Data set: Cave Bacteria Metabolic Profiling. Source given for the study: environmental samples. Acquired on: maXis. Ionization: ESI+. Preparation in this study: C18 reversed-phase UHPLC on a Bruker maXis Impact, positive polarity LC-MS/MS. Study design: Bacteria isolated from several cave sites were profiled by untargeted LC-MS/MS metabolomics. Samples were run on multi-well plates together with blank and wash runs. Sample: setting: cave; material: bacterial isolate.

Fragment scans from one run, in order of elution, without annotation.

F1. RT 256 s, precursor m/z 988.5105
strong (>30%): 988.5108
medium (5-30%): 360.1894
weak (<5%): 217.1321 229.1530 230.1137 245.1283 263.1398 315.0681 337.2231 361.1951 365.2180 366.2195 480.2813 481.2781 482.2968 609.3373 724.3956 841.4426 944.4902 960.4451 961.4498 986.5275

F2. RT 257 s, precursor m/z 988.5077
strong (>30%): 988.5098
medium (5-30%): 360.1910
weak (<5%): 229.1554 244.1265 245.1263 263.1371 315.0735 326.2061 338.2226 361.1919 365.2170 480.2812 481.2751 482.2928 841.4418 842.4464 871.4611 944.4839 945.4822 960.4386 961.4473 986.5236

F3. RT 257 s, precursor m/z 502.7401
strong (>30%): 120.0805 229.1556 287.1386 358.6672 380.6830 407.1948 407.6949 420.1522 429.2047 429.7054 502.7400
medium (5-30%): 136.0767 213.1229 217.1349 245.1280 263.1392 323.1692 335.6669 349.6583 381.1796 420.2010 474.2041

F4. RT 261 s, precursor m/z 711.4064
strong (>30%): 199.1081 227.1030 344.1816 397.2441 583.3246
medium (5-30%): 101.0714 120.0807 197.1283 217.1325 229.1181 245.1260 247.1284 296.1963 298.1766 342.1813 345.1859 398.2466 455.2643 456.2700 472.2914 496.3122 584.3266

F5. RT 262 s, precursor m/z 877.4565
strong (>30%): 183.1503 230.1136 337.2224 365.2181 594.3236 621.3405
medium (5-30%): 155.0812 201.1383 211.1431 244.1265 252.1346 257.1293 338.2268 366.2189 411.2026 438.2122 440.2520 593.3446 595.3275 622.3420 648.3495 850.4441

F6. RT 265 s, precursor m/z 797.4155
strong (>30%): 227.1015 344.1796
medium (5-30%): 199.1074 217.1322 228.1034 229.1182 245.1250 307.1746 308.1780 326.1685 345.1818 471.2215 588.2999 589.3011
weak (<5%): 247.1263 454.2405

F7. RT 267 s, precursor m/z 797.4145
strong (>30%): 344.1795
medium (5-30%): 116.0682 120.0795 155.0821 169.1317 199.1060 211.1181 211.1455 217.1327 227.1010 229.1179 229.1537 244.1296 245.1264 247.1316 307.1746 308.1757 326.1658 345.1833 365.2136 588.2991 589.3040

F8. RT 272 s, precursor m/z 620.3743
strong (>30%): 455.9854 477.9889 540.0044
medium (5-30%): 120.0804 147.0777 155.0847 209.1285 215.1385 244.1292 245.1296 296.1597 331.9530 341.1789 353.9555 363.1752 393.9684 413.9793 415.9732 419.7231 475.9934 541.0098 558.0184

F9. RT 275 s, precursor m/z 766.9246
strong (>30%): 169.1334 227.1036 310.1397 342.1821 344.1822 381.2129 409.2090 480.2827 508.2767 509.2796 583.3240
medium (5-30%): 195.1151 197.1290 199.1078 229.1186 245.1276 247.1293 345.1837 410.2113 455.2635 584.3311 607.3429

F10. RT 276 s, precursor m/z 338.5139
strong (>30%): 110.0715 120.0799 129.1018 244.1672 294.1575
medium (5-30%): 84.0447 93.0442 102.0917 112.0926 116.0684 123.0886 130.0862 147.1143 155.0938 158.1151 167.0772 185.0709 185.0937 209.1379 217.1339 221.1284 248.1496

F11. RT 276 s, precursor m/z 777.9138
strong (>30%): 86.0985 169.1317 183.1482 197.1315 199.1110 227.1071 229.1544 230.1167 310.1389 326.2056 327.2030 344.1837 360.1924 381.2104 383.2298 409.2089 508.2741
medium (5-30%): 170.1391 235.1148 245.1234 296.1974 341.1417

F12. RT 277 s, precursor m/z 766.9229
strong (>30%): 169.1339 183.1504 227.1012 229.1181 229.1560 310.1374 344.1797 381.2121 409.2069 508.2742 509.2803 583.3231
medium (5-30%): 197.1278 199.1062 211.1447 244.1280 342.1789 345.1846 365.2181 427.2694 455.2605 480.2792

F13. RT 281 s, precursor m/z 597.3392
strong (>30%): 263.1389 360.1917 361.1948
medium (5-30%): 126.0530 183.1484 195.1132 210.1601 264.1435 362.1922
weak (<5%): 166.0857 238.1576 344.1760

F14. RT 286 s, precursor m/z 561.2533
strong (>30%): 394.1905 441.2114 476.2220 525.2573 525.7633 561.2501
medium (5-30%): 141.1020 229.1533 244.1263 245.1256 310.1432 350.1386 358.6685 369.1736 430.1912 435.2094 441.7093 462.7117 495.2326 512.7363 526.2557 538.2503

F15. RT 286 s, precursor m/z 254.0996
strong (>30%): 181.0762 209.0712 227.0816
medium (5-30%): 110.0703 154.0653 182.0792 210.0736 228.0870 237.0622

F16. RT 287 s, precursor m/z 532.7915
strong (>30%): 120.0826 245.1176
medium (5-30%): 84.0481 101.0758 110.0685 127.0880 129.1015 130.1075 147.1137 148.0616 210.1570 229.1508 230.1537 233.1645 246.1183 330.2119 342.1811 343.1835 348.1777 427.2718 455.2630 507.2658

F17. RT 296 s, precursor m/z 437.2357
strong (>30%): 437.2361
medium (5-30%): 119.0537 120.0767 129.0663 129.0989 179.0355 183.1491 184.1527 194.9664 206.1468 211.1448 226.1186 226.1520 229.1523 233.1398 249.0987 249.1395 273.1124 309.6795 322.0687 326.2046 379.7281

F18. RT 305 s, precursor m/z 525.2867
strong (>30%): 525.2878
medium (5-30%): 84.0804 110.0732 116.0885 129.1035 130.0524 159.0951 170.0590 229.1550 230.1138 244.1333 271.0986 287.1473 296.0938 296.1478 303.1624 348.1285 352.1605 360.1961 441.1428 466.6946 472.6871

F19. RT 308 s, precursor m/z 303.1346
strong (>30%): 144.0444
medium (5-30%): 90.9489 105.0326 107.0509 110.0751 112.0859 117.0495 132.8968 159.0964 161.9949 166.1001 169.1073 169.1512 175.0617 183.9629 201.1486 204.9612 228.1617 235.1219 273.1546 281.1062 281.1328

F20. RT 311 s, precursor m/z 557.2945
strong (>30%): 110.0707 229.1537 263.1372 295.1634 360.1887
medium (5-30%): 86.0998 95.0898 102.0533 126.0588 150.0616 170.1167 170.1404 191.1991 201.0840 211.1487 227.1152 245.1199 264.1423 309.1414 324.8361 341.1617 430.0662

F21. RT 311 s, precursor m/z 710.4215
strong (>30%): 473.2746
medium (5-30%): 120.0803 167.1191 195.1156 210.1581 211.1458 217.1346 229.1572 245.1261 246.1338 279.1722 335.2090 336.2111 342.1776 360.1935 367.1866 376.2222 455.2748 474.2799 475.2807
weak (<5%): 315.2005 361.1977

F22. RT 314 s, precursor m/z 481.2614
strong (>30%): 481.2630
medium (5-30%): 84.0462 102.0573 110.0701 120.0847 126.0530 129.1023 144.0666 164.0812 168.7972 188.0720 195.0913 201.1289 221.1312 226.1933 261.1341 303.0896 362.2061 363.8913 399.2076 401.7057 475.7690

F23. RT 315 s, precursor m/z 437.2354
strong (>30%): 110.0718 183.1491 437.2342
medium (5-30%): 109.8788 116.0732 129.0993 139.0880 174.0989 203.0901 211.1429 217.1376 229.1526 238.1705 239.1297 258.0627 299.1367 324.1876 328.6768 335.1301 382.2383 407.1744 429.1758

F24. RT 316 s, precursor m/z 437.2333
strong (>30%): 437.2346
medium (5-30%): 67.0545 110.0744 110.0997 115.0857 122.0744 129.1008 159.0956 172.0972 176.1243 183.1494 189.1676 196.1016 198.1110 221.1248 229.1532 258.1362 282.0918 315.0900 351.1726 352.1700 397.2203

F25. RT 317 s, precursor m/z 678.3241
strong (>30%): 183.1499 211.1445 325.1290 353.1237
medium (5-30%): 116.0714 184.1518 212.1460 229.1540 240.0399 258.0512 259.0547 326.1302 326.2061 327.2115 354.1272 450.1768 451.1805
weak (<5%): 563.2682

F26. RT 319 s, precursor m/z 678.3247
strong (>30%): 183.1495 211.1428 258.0509 325.1300 353.1237
medium (5-30%): 116.0715 184.1550 212.1471 217.1378 229.1559 240.0421 266.1195 326.1310 326.2091 354.1302 450.1739 563.2565 564.2701
weak (<5%): 129.1032 220.1151 452.1747 536.2603

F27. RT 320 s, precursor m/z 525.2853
strong (>30%): 525.2867
medium (5-30%): 86.0979 93.0480 120.0826 130.8629 165.0870 222.1266 231.2166 236.0505 254.1039 277.1675 288.9151 303.2351 308.1354 319.2071 320.2699 381.9122 387.0806 389.6896 403.2812 431.7206 483.1468

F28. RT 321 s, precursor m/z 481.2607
strong (>30%): 481.2609
medium (5-30%): 83.0778 104.0085 107.0490 147.0501 155.0924 161.0958 183.1067 188.0692 197.0622 217.0822 222.1362 254.0995 263.0750 301.9524 316.3901 327.2552 331.2184 355.2038 447.7181 454.1171 473.5695

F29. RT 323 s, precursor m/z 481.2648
strong (>30%): 481.2617
medium (5-30%): 101.0784 113.0985 120.0789 161.0967 172.0970 173.1274 179.0868 183.1471 185.0934 207.0871 216.0672 235.1293 243.1087 249.1501 255.1290 285.0630 298.1718 308.0938 339.2223 394.6736 397.1812

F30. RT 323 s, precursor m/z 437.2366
strong (>30%): 211.1483 233.1912 437.2371
medium (5-30%): 84.0465 85.0333 95.0917 110.0728 126.0599 129.1079 136.0735 137.0608 188.0690 191.1332 234.1915 241.0828 254.1535 302.1495 326.2185 348.0733 370.7148 396.1875 435.2224

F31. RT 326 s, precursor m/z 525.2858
strong (>30%): 525.2883
medium (5-30%): 56.0296 84.9637 86.0998 101.0578 109.0340 110.0720 117.8424 172.0949 180.0745 182.0994 201.9221 254.0986 265.1393 281.1465 313.0647 317.1933 322.0869 390.0431 448.8629 449.2168 483.2870

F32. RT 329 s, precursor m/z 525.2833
strong (>30%): 525.2878
medium (5-30%): 78.1121 114.1111 120.0799 129.1020 151.1275 183.1523 215.1359 229.0544 237.9907 245.0089 257.1567 275.9477 295.1108 321.2239 337.1748 346.1249 396.7056 410.2166 421.2242 431.1489 458.1584

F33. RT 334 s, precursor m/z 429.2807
strong (>30%): 429.2807
medium (5-30%): 93.0443 102.0634 110.0748 126.0621 133.0633 142.0671 150.0883 157.1290 172.1066 192.1816 211.0620 226.0829 289.1417 309.1473 320.0922 324.1557 331.2024 387.2358 388.2353 391.0172 397.1613

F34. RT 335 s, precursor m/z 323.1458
strong (>30%): 278.0204 323.1445
medium (5-30%): 87.0523 91.0551 100.9938 138.1286 147.0428 165.1377 167.0998 187.0114 199.1465 215.0365 248.0128 251.1215 255.8326 260.0097 260.9963 289.1110 290.0237 303.1107 308.0334 321.2196

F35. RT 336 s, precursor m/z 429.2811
strong (>30%): 429.2823
medium (5-30%): 95.0898 97.9901 110.0712 120.1016 122.0856 133.0653 133.0789 136.0804 158.0973 195.1183 197.0148 200.1380 207.1156 215.1477 243.0869 243.1254 316.6907 326.1607 327.1618 334.1451 336.1502

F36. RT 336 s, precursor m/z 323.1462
strong (>30%): 251.1219 323.1458
medium (5-30%): 84.0846 85.0443 97.9901 110.0716 121.0948 128.0225 164.0560 164.1120 175.1156 204.9643 206.1242 233.1063 239.1023 241.1148 245.9929 260.0114 278.0197 285.1536 290.0218 308.0341

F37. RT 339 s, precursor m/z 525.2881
strong (>30%): 525.2864
medium (5-30%): 103.0578 110.0703 111.0833 120.0823 131.1200 144.1096 157.1140 158.0934 172.0973 182.9452 243.0681 253.1307 273.1850 301.0238 307.0825 328.1510 345.0681 347.2094 360.1886 441.1245 502.5985

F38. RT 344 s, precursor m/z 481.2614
strong (>30%): 481.2619
medium (5-30%): 115.0887 129.1050 159.0886 166.0786 171.1167 186.1127 192.0300 200.8022 203.0719 210.9638 228.8440 251.0509 276.9724 310.2739 332.1096 344.4224 369.7507 376.0921 406.9421 453.2153 455.1725

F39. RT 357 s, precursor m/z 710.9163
strong (>30%): 86.0966 130.0510 147.0766 228.1958 229.1989 256.1896 437.1947 438.1996
medium (5-30%): 187.1439 227.0972 227.1703 257.1938 260.1580 371.2189 395.2263 455.2579 472.2636 524.2887 568.3359 585.3425 698.4332 710.9156

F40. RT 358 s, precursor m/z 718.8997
strong (>30%): 437.1942 438.1952 532.7831 710.3961 718.8989
medium (5-30%): 164.9254 201.1300 229.1149 285.1303 371.0403 470.2718 523.2803 533.2693 533.8013 534.2947 575.8256 645.8682 654.8683 655.3685 696.3856 698.9127 709.8933

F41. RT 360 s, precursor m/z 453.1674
strong (>30%): 280.2625 281.2654
medium (5-30%): 84.0858 97.0704 120.9920 126.0545 138.9451 159.0936 168.1394 206.0185 236.0647 249.1051 259.1689 265.1342 280.1407 285.1065 311.2537 333.6546 341.2369 397.7596 405.2036 453.1727

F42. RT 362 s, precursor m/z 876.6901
strong (>30%): 150.0552 750.6182
medium (5-30%): 95.0848 109.1008 123.1169 135.1173 149.1338 151.0574 161.1344 163.1483 177.1651 179.1783 189.1639 190.0862 203.1788 206.1175 328.2267 342.2400 396.2924 410.3063 668.5383 751.6188

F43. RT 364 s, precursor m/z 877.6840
strong (>30%): 95.0859 150.0541 151.0391 163.1480
medium (5-30%): 109.1007 123.1165 135.1197 137.1326 147.1156 149.1315 151.1468 161.1302 164.1510 177.1635 203.1806 205.1950 217.1956 231.2116 687.5965 750.6171 751.6093 752.6158

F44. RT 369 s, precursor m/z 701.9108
strong (>30%): 86.0969 228.1949 256.1906 371.2178
medium (5-30%): 144.0681 199.1815 201.1215 210.1796 226.9504 227.1761 229.2033 242.1495 243.1341 257.1978 329.1834 353.2025 355.2336 428.2388 454.2555 472.2596 505.2759 567.3334

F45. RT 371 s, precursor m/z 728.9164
strong (>30%): 540.7998 725.9124 726.4047 726.9058 728.9155
medium (5-30%): 228.2018 277.1311 409.2389 433.7389 437.1902 501.2803 518.7872 531.7849 541.2955 543.8109 544.3068 598.3157 598.8168 633.3115 716.8921 719.9150 727.4122

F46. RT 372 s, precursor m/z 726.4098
strong (>30%): 86.0956 368.1930 437.1931 532.2927 540.8063 589.8249 598.3138 716.8976 717.8893 726.4095
medium (5-30%): 128.1125 161.1082 162.0887 240.0869 333.6829 377.1918 433.7408 472.5535 522.7799 531.7874 531.8268 594.3153

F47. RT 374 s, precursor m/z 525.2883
strong (>30%): 525.2899
medium (5-30%): 101.1077 107.0469 129.1051 136.0919 140.0674 186.1158 187.1056 199.0651 201.0416 201.1177 214.1080 242.8111 264.9708 274.7965 295.1689 313.2052 323.1865 356.0883 359.2537 449.2039 523.2772

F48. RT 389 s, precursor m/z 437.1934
strong (>30%): 437.1913
medium (5-30%): 88.0622 105.0673 111.0446 113.0604 120.0819 129.0704 129.1046 130.0501 130.9425 135.0776 187.0059 187.9994 195.1358 229.1507 242.1115 244.1385 263.1319 268.1806 297.1324 375.1135 375.2136

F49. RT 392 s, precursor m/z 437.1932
strong (>30%): 84.0608 111.0760 116.0730 130.0845 131.0039 144.9962 183.1549 197.0229 198.0119 212.0905 220.0560 227.1060 244.7880 250.0439 253.2887 260.0559 276.9655 302.9720 371.2043 375.1749 419.2558 434.8319

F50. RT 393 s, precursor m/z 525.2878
strong (>30%): 525.2856
medium (5-30%): 87.0467 120.0841 147.0910 158.0872 186.1126 211.0915 237.0778 261.8575 277.1178 279.1865 296.1635 298.0205 299.0990 324.1663 336.0114 343.1433 347.2094 385.2251 462.7609 467.4766
weak (<5%): 225.1214

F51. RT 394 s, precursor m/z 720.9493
strong (>30%): 144.0657 161.0932 256.2246 274.1777 284.2232
medium (5-30%): 86.0946 173.1271 189.0840 227.1758 242.1507 257.2295 275.1725 310.2228 312.1522 355.2332 399.2503 482.2894 500.2975 512.2632 555.3534 595.3699 596.3669

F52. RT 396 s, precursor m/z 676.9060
strong (>30%): 200.1646 228.1576
medium (5-30%): 84.0591 86.0978 165.0963 196.1451 199.0718 214.1497 225.1221 228.1919 229.1630 284.1601 304.1358 310.2047 312.1516 313.1560 329.1779 343.1859 426.2195 441.1982 512.2615 557.3464

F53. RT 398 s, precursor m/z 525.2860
strong (>30%): 525.2894
medium (5-30%): 117.0968 144.0905 161.0981 172.1002 178.1032 212.0883 227.1121 229.0996 233.1247 242.2940 249.1144 257.1025 272.9937 288.1183 302.1457 311.1588 342.9261 450.2365 459.3804 503.2093 513.3372

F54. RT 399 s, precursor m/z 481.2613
strong (>30%): 308.2946 481.2617
medium (5-30%): 109.0989 150.0932 158.0814 172.0976 173.1012 191.0259 225.0111 243.1333 254.0994 255.1017 277.1183 301.1757 309.2947 312.7727 339.2891 379.1940 391.6739 408.1058 478.2745 479.2835

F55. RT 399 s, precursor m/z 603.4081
strong (>30%): 603.4075
medium (5-30%): 87.0226 128.0675 136.0787 142.0600 175.1024 183.1147 197.1263 216.1314 234.8976 266.1338 273.1350 303.1556 335.0685 377.2649 383.1019 427.2757 452.1664 496.0161 497.3540 573.2128 594.7563

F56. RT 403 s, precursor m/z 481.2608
strong (>30%): 481.2604
medium (5-30%): 158.0816 172.0957 187.1009 188.1410 194.0847 211.1138 226.0887 237.0807 240.0824 249.1300 252.1278 263.1585 268.1934 295.1243 308.2910 365.1019
weak (<5%): 134.0646 159.1160 191.0038 213.1114 328.2193

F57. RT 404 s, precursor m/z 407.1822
strong (>30%): 407.1873
medium (5-30%): 87.0467 104.9940 140.0391 141.0573 175.1208 177.0278 177.1124 187.1282 191.1495 225.1154 232.0788 233.1338 250.1438 274.1219 296.1515 343.1544 345.1863 349.1956 369.2071 375.0788 383.1649

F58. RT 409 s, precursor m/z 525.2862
strong (>30%): 525.2857
medium (5-30%): 86.0996 122.0678 159.0984 166.0681 182.0133 204.8928 243.0773 245.0710 267.0927 273.0746 277.1342 282.1268 299.2982 317.2281 400.1135 405.1952 451.2026 453.1718 481.2563 495.8251 523.2217

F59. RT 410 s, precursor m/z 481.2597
strong (>30%): 481.2628
medium (5-30%): 83.0487 118.0862 119.0081 155.0105 158.0821 173.0931 204.9212 212.0873 221.0094 227.1419 242.8975 255.1459 297.2110 302.1835 308.1945 334.1046 349.2344 353.2018 380.2161 401.8689 471.3523

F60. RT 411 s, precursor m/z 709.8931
strong (>30%): 709.8942
medium (5-30%): 86.0984 147.0772 228.1958 381.2200 437.7578 495.2699 502.2822 509.7820 523.7781 524.7904 566.3186 566.8177 582.3002 582.8011 589.3250 622.8598 645.8672 687.8799 701.3868 706.3981 706.8997

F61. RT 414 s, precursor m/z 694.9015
strong (>30%): 86.0962 228.1958 256.1914
medium (5-30%): 102.0573 131.1165 147.0806 173.1306 199.0757 210.1833 211.2150 229.2008 242.1522 243.1297 257.1962 284.1600 312.1650 314.2016 315.1925 538.3199 572.4419 628.3459 688.3524

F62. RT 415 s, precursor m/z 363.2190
strong (>30%): 105.0009
medium (5-30%): 82.0770 85.0112 106.0005 107.0001 131.9932 135.0781 142.0836 147.0789 158.1016 164.9149 171.0853 172.1009 177.0209 195.0343 220.9310 229.0604 231.1591 290.0446 317.1115 321.1704 323.1255

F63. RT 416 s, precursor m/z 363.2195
strong (>30%): 105.0006
medium (5-30%): 106.0048 106.9974 177.0232
